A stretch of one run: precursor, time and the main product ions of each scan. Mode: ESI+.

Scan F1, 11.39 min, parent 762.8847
87.046   26
99.083   11
117.095   29
157.106   14
158.968   22
175.136   23
215.147   12
216.925   37
218.924   16
226.954   100
233.179   17
352.899   18
371.246   13
380.250   16
389.255   12
409.273   14
409.777   13
420.890   11
438.294   28
438.793   15
447.295   24
467.313   21
467.817   14
496.338   26
496.841   14
505.337   21
525.361   26
525.859   21
554.380   18
554.881   13
563.385   18
583.907   10
612.422   12
621.429   12
679.462   17
737.518   28

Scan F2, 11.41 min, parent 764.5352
87.047   5
99.080   3
117.092   4
157.124   3
158.965   4
175.137   5
186.127   4
216.926   6
226.954   13
351.232   3
371.247   3
380.251   5
389.254   4
409.271   12
409.774   4
438.296   7
438.794   4
447.298   6
467.314   8
467.815   6
496.339   5
496.838   5
497.336   3
505.340   8
525.358   4
554.378   7
563.389   5
583.895   3
621.425   5
641.442   3
679.472   4
727.485   3
727.974   3
737.509   5
762.518   8
764.535   100

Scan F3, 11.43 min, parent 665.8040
87.045   30
90.978   19
117.090   14
158.967   26
175.135   11
186.129   10
226.955   100
341.197   11
389.261   18
409.272   11
409.774   9
438.295   13
447.294   15
448.299   10
467.307   12
487.325   9
496.346   13
505.337   13
563.385   10
651.781   10
662.933   9
663.473   9

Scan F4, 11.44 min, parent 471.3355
200.951   6
471.335   100

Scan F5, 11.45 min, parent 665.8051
87.046   64
90.979   24
99.083   12
117.094   23
158.967   44
175.137   21
226.955   100
313.203   21
319.210   15
351.231   16
362.927   14
380.250   16
389.254   12
390.262   13
417.247   16
447.294   32
467.317   14
475.287   12
496.333   13
505.347   21
510.836   14
563.377   12
621.425   19
651.443   15

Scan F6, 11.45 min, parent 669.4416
87.045   4
158.967   9
226.954   18
666.780   61
667.116   75
667.460   100
667.796   96
669.441   25

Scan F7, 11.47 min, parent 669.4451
87.046   4
158.967   5
226.955   11
666.782   62
667.115   78
667.459   100
667.797   95
669.439   21

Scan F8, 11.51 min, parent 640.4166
133.089   6
158.967   16
226.956   18
283.273   9
298.972   8
617.920   6
640.420   100

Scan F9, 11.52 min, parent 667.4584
81.032   2
87.045   8
90.977   2
117.094   3
158.968   2
175.135   3
186.127   3
226.955   6
233.178   2
313.202   2
351.228   2
371.249   2
380.250   3
380.752   2
389.256   4
409.271   3
438.293   5
447.297   6
467.313   3
467.820   2
496.336   4
505.340   6
525.355   2
554.876   2
563.382   4
621.433   4
667.461   100

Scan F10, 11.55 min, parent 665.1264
87.043   38
117.094   46
157.107   33
157.123   23
158.967   31
175.137   37
186.128   23
203.129   24
226.954   100
313.203   35
331.212   30
351.731   27
380.249   47
380.749   25
389.258   72
409.271   55
438.295   37
438.794   23
447.300   53
467.308   70
467.813   28
495.271   33
496.334   38
505.345   68
525.357   38
551.335   24
563.378   49
621.427   59
622.423   23
651.443   26

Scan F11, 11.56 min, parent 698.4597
87.046   7
90.979   6
158.966   33
226.955   100
362.934   21
430.921   6
675.469   7
675.967   9
695.475   8
696.470   6
698.458   91

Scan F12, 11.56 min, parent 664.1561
87.046   45
117.092   43
158.967   54
175.136   24
226.955   100
233.179   28
313.204   28
351.230   21
371.246   22
380.254   28
389.253   70
409.266   52
409.777   35
438.296   54
438.797   34
439.217   24
447.298   77
448.305   22
467.312   47
467.812   21
468.317   21
495.262   38
496.334   41
505.340   67
551.331   38
552.334   22
563.383   82
607.395   32
621.422   58
622.433   26
651.441   31

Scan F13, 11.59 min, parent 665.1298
87.045   52
99.081   19
117.092   26
157.105   33
158.966   37
175.135   26
186.127   24
226.954   100
313.202   30
331.213   21
342.224   17
351.228   26
371.241   20
380.251   54
389.255   39
409.267   48
409.772   28
429.285   19
438.290   42
438.795   38
447.297   75
467.313   39
467.814   34
495.270   20
496.336   32
505.342   47
551.331   36
554.374   38
554.882   19
563.382   44
603.420   17
621.425   52
622.422   18
663.462   31

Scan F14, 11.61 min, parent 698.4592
87.045   9
90.978   8
158.966   30
218.923   6
226.955   100
294.948   10
430.918   5
559.511   6
695.472   4
695.801   5
698.460   66

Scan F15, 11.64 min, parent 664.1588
87.046   34
90.975   11
117.094   20
157.104   16
157.121   14
158.967   32
175.137   11
186.127   17
226.955   100
233.179   12
313.203   15
331.222   11
371.245   11
380.253   19
380.755   11
389.256   34
409.272   29
409.771   21
429.284   10
438.291   30
438.802   12
447.295   31
467.312   23
467.813   19
496.338   17
496.838   15
505.338   38
506.345   13
525.363   15
554.377   16
563.381   29
564.387   17
621.423   27
661.458   14

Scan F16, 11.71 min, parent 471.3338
200.957   5
471.334   100

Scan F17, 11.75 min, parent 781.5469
87.045   100
90.977   26
117.094   32
145.088   18
175.133   26
200.125   24
203.129   48
226.954   62
229.147   26
261.172   19
291.217   19
394.253   25
417.249   18
467.310   22
475.297   24
539.359   21
597.401   21
649.408   22
759.159   29
763.836   17
764.195   32
764.539   35
767.533   17
778.500   24
778.860   21
779.516   48

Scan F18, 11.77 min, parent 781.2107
87.044   100
117.092   20
200.124   36
203.129   43
216.922   13
226.956   33
233.179   21
258.169   13
261.174   22
319.219   15
417.250   19
438.289   14
467.310   24
475.297   16
759.517   17
763.512   15
778.503   13
778.547   17
779.525   35

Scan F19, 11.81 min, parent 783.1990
87.045   23
117.092   7
145.085   5
158.966   3
200.123   7
203.129   13
226.953   14
258.168   6
261.171   7
341.196   4
389.255   5
409.280   3
417.249   6
438.297   4
452.290   3
525.362   4
679.468   3
708.457   4
737.504   4
758.830   3
764.203   13
764.535   12
764.872   5
765.202   3
767.865   3
779.518   4
780.522   5
781.517   5
783.199   100

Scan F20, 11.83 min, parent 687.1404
87.044   4
117.091   4
145.090   2
200.125   3
226.954   5
313.202   2
351.226   2
359.211   2
380.251   4
380.757   2
389.256   4
409.273   4
438.286   4
447.298   4
467.314   5
467.817   2
475.303   2
496.332   3
505.342   5
525.355   2
554.379   2
563.378   4
621.422   3
670.784   2
671.130   3
679.468   4
685.446   3
687.142   100

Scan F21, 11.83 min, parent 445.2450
90.979   11
107.970   11
158.965   8
174.937   7
175.034   7
175.957   5
176.065   9
243.944   5
341.199   9
399.237   23
400.243   9
443.304   9
443.337   21
445.247   100

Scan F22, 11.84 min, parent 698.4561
87.045   15
90.977   4
158.967   33
218.920   5
226.954   100
261.172   5
362.924   8
559.525   7
675.469   7
695.468   6
695.804   11
696.139   11
696.480   9
696.805   5
698.456   76

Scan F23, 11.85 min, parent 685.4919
87.045   48
99.083   25
117.091   45
175.136   30
186.125   34
226.953   41
313.195   25
331.208   25
371.246   34
380.252   36
389.252   54
409.272   100
409.775   51
438.292   38
447.294   90
448.297   24
467.318   28
467.812   43
496.340   31
505.335   59
525.353   31
525.862   31
563.380   53
621.420   62
622.430   28
671.132   27
671.458   29
679.469   91
683.448   27

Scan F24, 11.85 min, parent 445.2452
90.978   9
107.966   6
158.966   16
175.036   9
243.945   5
399.237   15
400.239   7
443.234   4
443.333   16
445.245   100

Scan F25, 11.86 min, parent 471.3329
132.992   5
135.005   4
427.262   4
471.333   100

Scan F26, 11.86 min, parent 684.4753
81.033   20
87.044   28
99.081   26
115.078   21
117.092   45
186.129   31
226.955   29
233.176   26
302.216   22
313.202   21
331.214   20
342.225   34
351.231   24
371.242   23
380.250   35
380.756   44
389.257   45
409.270   47
409.773   30
438.294   51
438.794   45
447.299   100
467.313   41
467.815   40
496.334   55
496.834   26
505.337   59
506.344   22
525.354   28
554.380   22
554.874   22
563.386   72
621.423   49
671.130   22
679.464   51
680.464   20

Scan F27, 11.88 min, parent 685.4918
87.046   74
117.092   76
157.106   57
158.967   42
175.134   63
186.127   48
233.179   26
313.201   32
331.216   39
380.250   52
380.745   35
389.253   62
409.270   100
438.297   52
438.799   36
439.297   38
447.292   61
448.297   29
467.309   42
467.819   39
475.287   29
496.336   66
496.841   57
505.340   40
525.361   53
525.856   25
554.381   41
563.383   53
603.410   29
621.425   45
622.429   28
679.463   82
680.474   25
683.446   24
683.959   25

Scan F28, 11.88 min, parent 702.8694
90.977   5
158.965   21
226.954   100
227.957   6
294.944   8
362.931   11
430.917   5
699.458   8

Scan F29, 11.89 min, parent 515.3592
90.978   6
107.969   4
158.966   14
175.037   10
226.950   11
243.941   6
469.321   5
513.343   5
515.359   100

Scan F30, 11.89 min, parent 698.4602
87.045   5
90.978   9
157.125   6
158.966   32
226.954   100
229.146   5
294.944   6
362.932   17
430.929   6
669.932   4
675.455   6
695.432   4
695.475   12
695.801   9
695.994   5
696.132   7
696.470   9
698.457   96

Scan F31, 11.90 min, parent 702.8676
87.046   13
90.978   9
158.967   26
200.124   4
226.954   100
227.957   5
294.940   5
362.925   13
430.914   5
699.462   9
699.961   8

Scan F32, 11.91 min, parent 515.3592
90.976   7
107.966   7
128.954   5
158.966   17
175.036   7
175.954   4
176.067   5
226.953   13
243.944   5
469.310   5
470.316   4
513.416   4
515.359   100

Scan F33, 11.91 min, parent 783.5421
87.044   21
99.080   6
117.094   8
158.965   8
175.134   5
200.126   7
203.130   8
226.955   25
233.177   6
242.928   5
261.172   7
319.218   6
374.880   4
380.252   9
409.278   11
438.288   10
447.297   6
452.285   4
467.312   7
481.304   5
496.339   5
496.833   6
525.356   5
554.881   7
583.393   10
679.465   4
737.508   5
759.321   4
764.188   4
764.535   7
764.864   5
765.557   4
780.526   5
783.538   100

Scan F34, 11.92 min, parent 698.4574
87.044   9
90.980   6
158.966   22
203.127   9
218.927   5
226.952   100
294.939   7
358.968   4
362.929   16
430.916   5
695.459   13
695.806   11
696.140   12
696.464   9
696.809   8
698.453   84

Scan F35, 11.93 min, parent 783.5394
81.031   3
87.045   8
117.092   10
158.966   8
186.123   4
200.124   7
203.129   5
226.952   15
233.178   3
243.943   3
255.156   3
351.226   3
359.202   3
379.914   4
389.257   5
409.271   10
409.778   4
438.294   5
447.908   3
467.311   6
496.337   6
496.837   4
510.335   3
525.345   4
554.377   5
612.420   3
621.434   5
655.924   4
679.463   4
764.195   7
764.871   4
780.541   4
783.541   100

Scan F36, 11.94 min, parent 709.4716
158.967   5
226.952   9
298.972   4
686.125   8
686.440   5
686.744   5
686.807   70
687.143   74
687.481   39
687.810   14
688.144   10
705.808   78
705.985   5
706.140   100
706.252   6
706.474   75
706.815   25
707.143   13
707.444   6
707.485   8
709.481   8

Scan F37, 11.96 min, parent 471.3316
469.313   3
471.333   100

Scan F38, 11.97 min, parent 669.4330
87.045   8
90.976   8
158.967   24
226.954   35
311.295   10
646.440   5
666.776   10
667.109   23
667.353   5
667.450   30
667.791   15
669.435   100

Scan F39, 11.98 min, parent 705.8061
87.045   18
90.979   8
158.966   15
200.121   4
203.128   5
226.954   72
227.958   4
261.170   5
294.943   5
362.929   8
533.333   5
686.811   10
687.144   11
687.475   6
690.134   5
690.476   4
690.812   4
691.141   3
705.806   100

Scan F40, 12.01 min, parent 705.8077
87.045   13
90.977   2
117.094   3
157.126   3
158.965   15
200.124   4
203.129   6
226.954   47
227.957   2
229.144   2
261.174   3
294.942   4
362.930   7
417.247   3
430.917   2
481.305   2
686.810   9
687.142   6
687.482   6
690.139   2
690.473   4
690.809   3
705.808   100

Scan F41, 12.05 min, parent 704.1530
87.045   24
90.979   8
117.091   6
158.965   27
203.128   5
226.953   100
294.937   6
362.930   11
690.146   6
690.466   5

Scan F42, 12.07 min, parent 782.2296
87.045   52
117.092   46
157.104   22
158.966   24
175.135   36
186.127   20
226.953   82
291.220   19
313.208   26
351.225   39
371.250   19
380.244   23
389.254   25
409.270   46
438.294   55
438.794   28
447.301   55
467.315   45
467.813   32
468.315   18
496.332   47
525.355   22
525.868   34
554.376   26
554.882   35
583.398   30
583.890   18
621.426   20
680.478   18
737.510   52
763.522   20
764.191   18
778.513   100
778.839   19
779.168   19
779.513   49

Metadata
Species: Mus musculus
Mass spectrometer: maXis
Preparation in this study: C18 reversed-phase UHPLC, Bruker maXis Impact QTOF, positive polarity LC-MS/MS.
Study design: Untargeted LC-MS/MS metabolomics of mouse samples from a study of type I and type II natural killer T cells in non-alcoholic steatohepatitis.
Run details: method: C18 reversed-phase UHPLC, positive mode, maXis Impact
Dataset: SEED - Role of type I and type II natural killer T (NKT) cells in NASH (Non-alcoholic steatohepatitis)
